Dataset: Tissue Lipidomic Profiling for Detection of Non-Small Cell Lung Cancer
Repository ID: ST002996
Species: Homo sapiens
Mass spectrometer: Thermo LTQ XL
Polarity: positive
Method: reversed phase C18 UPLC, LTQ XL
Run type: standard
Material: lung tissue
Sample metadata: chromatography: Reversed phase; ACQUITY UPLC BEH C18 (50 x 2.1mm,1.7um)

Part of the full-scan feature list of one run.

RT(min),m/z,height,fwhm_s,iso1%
15.14,771.6466,7.4e5,21,65
15.16,766.6910,1.0e6,19,50
15.22,1070.3478,2.1e6,9,50
15.22,1068.3483,1.6e6,9,107
15.22,792.7064,1.2e6,19,54
15.22,797.6624,9.4e5,19,66
15.24,700.6265,1.6e6,20,45
15.24,896.7698,1.5e6,14,56
15.24,901.7241,1.4e6,15,53
15.24,818.7227,8.2e5,15,60
15.24,759.6461,5.3e5,20,42
15.26,705.5820,2.0e6,20,48
15.28,823.6769,6.0e5,18,60
15.28,754.6920,5.5e5,21,59
15.28,917.6986,5.3e5,15,62
15.28,599.5030,4.9e5,27,-
15.32,780.7068,1.3e6,19,54
15.32,785.6622,9.7e5,20,67
15.38,806.7227,1.2e6,19,57
15.38,811.6781,9.5e5,18,64
15.40,832.7380,6.1e5,15,55
15.40,827.6515,4.3e5,16,55
15.40,837.6935,4.3e5,23,53
15.45,768.7073,1.3e6,18,50
15.45,1143.3686,1.2e6,8,95
15.45,1142.3677,1.0e6,8,-
15.47,773.6624,1.0e6,18,48
15.49,794.7225,2.3e6,18,61
15.49,799.6777,1.9e6,15,59
15.49,815.6517,6.2e5,16,59
15.51,919.7138,6.2e5,15,79
15.53,820.7382,2.6e6,18,60
15.53,903.7398,1.6e6,15,67
15.53,878.7279,9.0e5,15,-
15.53,893.6981,5.6e5,13,-
15.55,898.7847,2.1e6,14,62
15.55,846.7537,1.4e6,18,61
15.55,841.6670,7.2e5,19,55
15.57,825.6933,2.2e6,16,49
15.57,872.7693,1.7e6,16,70
15.57,851.7090,1.0e6,19,67
15.59,877.7243,1.3e6,15,-
15.59,787.6777,1.1e6,16,54
15.61,782.7224,1.7e6,16,48
15.63,803.6517,4.6e5,12,47
15.65,829.6674,5.8e5,14,58
15.67,813.6932,1.9e6,14,53
15.67,834.7537,1.8e6,15,64
15.69,808.7381,2.6e6,16,59
15.69,839.7090,1.5e6,13,46
15.69,855.6827,4.8e5,14,-
15.75,860.7691,5.3e5,19,-
15.75,861.7707,4.7e5,23,-
15.79,796.7380,4.4e6,13,56
15.79,817.6676,1.0e6,13,51
15.81,822.7537,4.4e6,14,58
15.81,874.7849,3.5e6,14,64
15.81,853.7246,2.4e6,14,56
15.81,895.7141,9.0e5,12,51
15.81,843.6822,8.6e5,14,59
15.82,848.7694,4.2e6,14,64
15.82,900.8007,3.2e6,12,62
15.82,801.6934,2.6e6,14,58
15.82,879.7402,2.4e6,12,54
15.82,905.7558,1.8e6,12,76
15.82,921.7293,7.6e5,12,63
15.84,827.7091,2.5e6,15,54
15.84,869.6986,9.0e5,15,76
15.92,810.7538,2.7e6,14,58
15.92,815.7090,1.6e6,13,63
15.92,831.6828,6.0e5,13,50
15.92,857.6990,4.9e5,13,65
15.94,836.7694,2.3e6,14,63
15.94,867.7409,7.9e5,12,63
15.96,841.7246,1.5e6,12,60
15.96,862.7851,1.4e6,15,65
15.96,121.1177,4.2e5,7,-
15.98,103.1122,1.5e7,161,-
16.08,902.8161,4.3e6,11,65
16.08,881.7559,2.9e6,11,53
16.08,907.7713,1.9e6,13,58
16.08,871.7137,9.1e5,11,68
16.08,897.7302,9.0e5,13,74
16.08,918.8473,5.7e5,12,69
16.08,917.8293,4.8e5,15,-
16.08,121.1284,4.3e5,43,-
16.10,824.7698,5.7e7,10,59
16.10,850.7848,6.0e6,11,61
16.10,876.8005,6.0e6,12,66
16.10,866.8182,4.2e6,12,65
16.10,551.5030,3.7e6,10,39
16.10,855.7402,2.4e6,12,57
16.10,892.8322,1.2e6,12,-
16.10,614.8865,4.1e5,63,-
16.12,829.7248,2.4e7,13,56
16.12,845.6987,8.4e6,10,54
16.12,928.8160,2.6e6,13,73
16.12,865.7976,2.4e6,14,-
16.12,923.7455,6.9e5,14,80
16.12,577.5184,5.2e5,15,-
16.16,1171.8404,4.1e5,16,78
16.18,1011.8028,4.1e5,16,-
16.19,838.7848,2.5e6,17,56
16.19,864.8001,1.2e6,15,-
16.21,890.8161,6.5e5,19,88
16.23,843.7399,9.5e5,10,55
16.23,869.7558,6.0e5,10,62
16.37,852.8009,6.0e7,9,60
16.37,857.7560,2.0e7,9,63
16.37,894.8490,4.1e6,9,56
16.37,878.8160,3.4e6,9,67
16.37,956.8475,3.0e6,9,63
16.37,579.5342,2.4e6,9,46
16.37,893.8278,2.4e6,9,-
16.37,904.8312,1.9e6,10,65
16.37,883.7709,1.1e6,13,63
16.37,909.7874,7.1e5,13,67
16.37,1039.8354,4.9e5,7,-
16.39,873.7298,7.8e6,9,57
16.39,920.8627,9.4e5,10,71
16.45,121.1177,4.2e5,16,-
16.47,121.0861,4.4e5,45,-
16.62,880.8321,2.7e7,9,61
16.62,885.7872,1.1e7,10,58
16.62,901.7611,3.6e6,10,60
16.62,922.8799,1.8e6,10,69
16.62,932.8631,5.4e5,15,71
16.64,984.8790,1.6e6,8,78
16.64,906.8473,1.3e6,9,71
16.64,921.8604,1.1e6,12,-
16.64,607.5653,6.8e5,10,43
16.64,911.8022,6.1e5,12,48
16.79,101.0965,1.1e6,152,-
16.83,1003.0142,5.5e5,8,55
16.87,908.8629,6.8e6,8,60
16.87,913.8183,2.7e6,9,65
16.87,929.7901,9.9e5,8,57
16.87,934.8784,7.1e5,10,81
16.87,1012.9108,4.9e5,7,78
16.87,951.9130,4.3e5,13,-
16.93,121.1177,4.9e5,20,-
16.99,948.8936,5.1e5,13,74
17.01,121.1226,7.9e7,199,-
17.08,936.8940,9.3e5,12,84
17.10,941.8503,5.8e5,9,58
17.12,962.9093,5.3e5,12,65
17.16,950.9101,5.9e5,12,-
17.28,964.9246,4.7e5,10,75
17.37,121.1178,6.2e5,14,-
17.41,121.1225,8.3e7,9,-
17.57,121.1225,8.5e7,9,-
17.70,121.1181,6.0e5,22,-
17.94,121.1225,9.4e7,22,-
